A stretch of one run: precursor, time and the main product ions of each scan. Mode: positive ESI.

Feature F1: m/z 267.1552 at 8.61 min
267.1552 999
249.1451 83
249.1898 78
117.0953 61
209.0941 57
233.1800 56
115.0739 53
157.0484 52
161.0927 51
249.1086 50
228.0958 47
248.1451 46
109.1005 41
198.0844 37
250.1516 36
140.9008 35
213.1054 31
250.8676 26

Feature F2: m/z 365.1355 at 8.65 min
365.1365 999
226.9521 80
158.9682 48
349.2526 43
115.0734 34
109.1006 31
323.1476 27
280.1609 26
242.8523 23
347.1732 23
167.0406 22
157.1206 22
150.0260 21
105.0302 21
280.9975 21
363.2138 19
363.1399 18
305.1706 18
363.1811 17
288.0531 17
227.9471 17
296.1198 17
346.9366 16
296.8659 16
307.2298 13
162.9982 12

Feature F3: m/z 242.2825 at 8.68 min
242.2837 999
196.1144 88
179.1059 82
199.1102 77
80.9469 75
158.9536 75
106.9485 71
184.9770 70
203.0985 70
148.1240 69
199.1317 69
107.9575 67
207.1261 62
225.1557 61
172.1072 54
191.1046 45
176.0381 44
201.9720 39

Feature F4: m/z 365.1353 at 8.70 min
365.1346 999
226.9516 108
349.2535 80
281.1267 51
184.8827 44
252.8711 43
255.1301 39
228.1257 38
165.0930 37
158.9672 36
193.0788 35
331.1505 34
119.0859 34
363.2976 34
243.0883 33
107.9682 33
224.0900 32
137.0696 30
278.1774 30
220.1231 30
295.1487 28
199.0207 27
225.9369 27
173.1614 26
279.1168 26
82.9410 24
363.1771 21
220.2097 17
320.8525 16
350.9881 14

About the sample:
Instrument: maXis
Study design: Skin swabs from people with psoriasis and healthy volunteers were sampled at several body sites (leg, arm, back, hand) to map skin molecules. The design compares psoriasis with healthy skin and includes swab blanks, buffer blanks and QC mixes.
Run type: blank
Study: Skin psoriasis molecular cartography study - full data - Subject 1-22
